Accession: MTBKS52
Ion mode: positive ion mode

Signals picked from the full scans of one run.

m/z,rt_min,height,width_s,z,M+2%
547.341,12.74,1.0e1,3,-,-
143.963,12.74,4.3e1,8,-,-
546.313,12.75,4.3e1,5,-,-
473.340,12.75,4.2e1,10,-,-
423.308,12.75,1.4e1,6,-,-
140.994,12.76,2.7e1,3,-,-
142.992,12.76,1.5e1,10,-,-
165.985,12.77,1.8e1,10,-,-
517.367,12.77,1.8e1,5,-,-
588.355,12.78,5.0e1,7,-,-
408.356,12.78,2.0e1,5,-,-
512.415,12.79,2.5e1,5,-,-
145.958,12.79,1.7e1,6,-,-
169.978,12.79,1.2e1,3,-,-
545.371,12.79,1.1e1,4,-,-
113.967,12.79,2.9e1,4,-,-
149.025,12.79,1.0e1,6,-,-
241.887,12.80,2.4e1,4,-,-
128.955,12.81,1.8e1,5,-,-
145.951,12.81,1.6e1,5,-,-
284.914,12.81,1.1e1,8,-,-
139.988,12.83,6.6e1,29,-,-
385.286,12.83,3.6e1,4,-,-
243.881,12.83,2.7e1,4,-,-
141.966,12.84,5.4e1,6,-,-
496.413,12.84,1.2e1,10,-,-
158.962,12.85,4.0e1,7,-,-
430.332,12.85,1.7e1,4,-,-
140.996,12.85,2.9e1,3,-,-
113.964,12.85,2.8e1,14,-,-
471.240,12.85,2.3e1,5,-,-
335.260,12.86,3.9e1,5,-,-
186.971,12.86,2.9e1,5,-,-
130.969,12.86,1.3e1,3,-,-
385.291,12.88,4.3e1,12,-,-
408.364,12.90,3.7e1,12,-,-
394.352,12.90,2.7e1,3,-,-
473.343,12.90,2.4e1,3,-,-
241.884,12.90,2.1e1,7,-,-
165.988,12.90,1.5e1,4,-,-
154.978,12.90,1.4e1,6,-,-
510.289,12.91,1.7e1,5,-,-
430.322,12.91,1.4e1,6,-,-
490.260,12.91,1.3e1,4,-,-
143.963,12.92,4.3e1,13,-,-
145.950,12.92,1.8e1,3,-,-
380.333,12.93,1.7e1,4,-,-
158.004,12.93,1.4e1,14,-,-
350.330,12.93,1.1e1,5,-,-
491.279,12.94,4.3e1,5,-,-
335.268,12.95,2.6e1,2,-,-
182.962,12.95,3.4e1,6,-,-
531.262,12.95,3.4e1,8,-,-
468.393,12.95,1.9e1,4,-,-
341.261,12.95,1.1e1,5,-,-
300.988,12.95,1.0e1,4,-,-
565.202,12.96,3.1e1,6,-,-
367.370,12.96,1.4e1,3,-,-
469.114,12.97,1.5e1,7,-,-
491.269,12.98,5.9e1,7,-,-
243.885,12.98,2.8e1,7,-,-
137.969,12.98,1.7e1,6,-,-
350.320,12.98,1.1e1,4,-,-
567.206,12.98,1.1e1,4,-,-
158.961,12.99,3.2e1,9,-,-
141.000,12.99,2.8e1,7,-,-
363.313,13.00,2.7e1,4,-,-
223.992,13.00,1.8e1,12,-,-
545.391,13.01,2.4e1,5,-,-
101.074,13.01,1.2e1,8,-,-
614.474,13.01,1.2e1,6,-,-
245.881,13.01,1.2e1,8,-,-
466.216,13.01,4.7e1,3,-,-
334.310,13.01,3.2e1,6,-,-
547.333,13.01,1.9e1,4,-,-
303.683,13.01,1.8e1,3,-,-
890.548,13.02,5.6e1,5,-,-
580.325,13.02,3.2e1,5,-,-
140.994,13.03,3.3e1,12,-,-
659.359,13.04,6.5e1,7,-,-
897.500,13.04,2.6e1,4,-,-
228.235,13.04,1.9e1,4,-,-
101.069,13.04,1.6e1,5,-,-
125.967,13.04,9.5e0,8,-,-
466.723,13.05,3.3e1,8,-,-
588.367,13.06,5.5e1,5,-,-
622.363,13.06,4.3e1,5,-,-
875.515,13.06,2.1e1,6,-,-
145.958,13.06,1.7e1,3,-,-
712.459,13.06,5.0e1,7,-,-
186.978,13.06,2.9e1,4,-,-
341.266,13.06,2.1e1,7,-,-
113.015,13.07,3.2e1,36,-,-
142.993,13.08,1.5e1,8,-,-
100.009,13.09,1.6e1,7,-,-
128.951,13.09,1.5e1,9,-,-
158.001,13.10,2.0e1,4,-,-
156.992,13.10,1.4e1,6,-,-
364.347,13.11,2.3e1,3,-,-
138.969,13.11,1.4e1,4,-,-
141.983,13.12,2.9e1,8,-,-
112.517,13.12,2.8e1,42,-,-
596.289,13.12,1.2e1,5,-,-
143.960,13.13,4.2e1,14,-,-
243.890,13.13,2.3e1,3,-,-
438.376,13.13,1.0e1,6,-,-
890.547,13.14,5.9e1,4,-,-
182.964,13.14,3.2e1,8,-,-
926.402,13.14,1.4e1,4,-,-
571.463,13.14,9.8e0,11,-,-
466.217,13.15,5.1e1,7,-,-
896.504,13.16,2.8e1,5,-,-
284.906,13.16,1.3e1,6,-,-
891.555,13.17,4.1e1,4,-,-
354.285,13.17,1.5e1,6,-,-
140.998,13.17,3.2e1,9,-,-
261.219,13.17,2.2e1,4,-,-
145.956,13.18,2.1e1,14,-,-
157.998,13.18,1.9e1,5,-,-
335.264,13.19,3.1e1,5,-,-
243.887,13.20,3.4e1,6,-,-
279.194,13.20,1.8e1,6,-,-
138.971,13.21,1.3e1,3,-,-
186.976,13.22,3.1e1,6,-,-
182.967,13.22,2.8e1,7,-,-
502.356,13.23,1.0e1,8,-,-
575.410,13.23,1.1e1,3,-,-
113.014,13.24,3.2e1,5,-,-
223.989,13.24,2.1e1,4,-,-
101.073,13.24,1.6e1,7,-,-
245.230,13.24,1.4e1,4,-,-
269.958,13.26,1.0e1,4,-,-
263.240,13.27,3.5e1,9,-,-
436.250,13.27,1.4e1,3,-,-
869.473,13.27,1.4e1,5,-,-
338.281,13.28,5.4e1,12,-,-
457.226,13.28,2.9e1,4,-,-
113.965,13.28,2.5e1,10,-,-
482.404,13.28,2.0e1,4,-,-
241.887,13.28,2.0e1,8,1,-
491.169,13.28,4.2e1,6,-,-
137.965,13.28,1.3e1,4,-,-
101.510,13.28,1.0e1,4,-,-
139.990,13.29,6.7e1,17,-,-
526.430,13.30,2.4e1,4,-,-
338.276,13.32,4.1e1,7,-,-
243.885,13.32,3.2e1,9,-,-
419.281,13.32,1.1e1,5,-,-
366.373,13.33,6.4e1,6,-,-
140.994,13.34,3.1e1,4,-,-
165.990,13.34,1.6e1,3,-,-
143.962,13.34,4.9e1,15,-,-
100.012,13.34,1.8e1,14,-,-
417.239,13.35,5.7e1,8,-,-
457.236,13.35,1.8e1,10,-,-
110.018,13.36,2.9e1,33,-,-
101.508,13.36,1.2e1,10,-,-
335.258,13.37,2.1e1,6,-,-
140.962,13.37,1.2e1,3,-,-
496.421,13.37,1.0e1,4,-,-
157.001,13.37,1.0e1,3,-,-
115.964,13.38,3.5e1,17,-,-
368.320,13.38,1.9e1,4,-,-
158.962,13.39,3.0e1,13,-,-
182.970,13.39,2.7e1,5,-,-
223.992,13.40,2.0e1,6,-,-
261.222,13.41,2.3e1,6,-,-
111.521,13.43,5.3e1,38,-,-
165.987,13.44,1.9e1,7,-,-
141.984,13.45,3.7e1,6,-,-
243.884,13.45,2.6e1,8,-,-
158.003,13.45,1.3e1,6,-,-
263.230,13.45,1.5e1,4,-,-
443.327,13.46,1.7e1,5,-,-
336.322,13.47,6.6e1,6,-,-
466.268,13.47,2.8e1,4,-,-
110.017,13.47,2.8e1,13,-,-
338.282,13.47,2.7e1,4,-,-
319.296,13.48,1.1e1,5,-,-
137.966,13.48,1.0e1,6,-,-
491.164,13.50,2.3e1,4,-,-
223.989,13.50,2.0e1,4,-,-
537.184,13.51,3.0e1,7,-,-
467.266,13.52,1.4e1,5,-,-
531.395,13.52,9.5e0,6,-,-
579.187,13.53,1.0e1,4,-,-
473.260,13.54,4.8e1,8,-,-
186.977,13.54,2.6e1,10,-,-
142.986,13.54,1.4e1,8,-,-
506.253,13.55,4.0e1,3,-,-
241.883,13.55,1.7e1,6,-,-
100.011,13.55,1.6e1,10,-,-
156.995,13.55,1.3e1,5,-,-
524.222,13.55,1.2e1,5,-,-
443.332,13.56,3.0e1,11,-,-
565.210,13.56,1.2e1,5,-,-
438.384,13.56,1.1e1,5,-,-
300.975,13.56,3.1e1,4,-,-
888.518,13.56,1.9e1,7,-,-
988.513,13.56,1.6e1,3,-,-
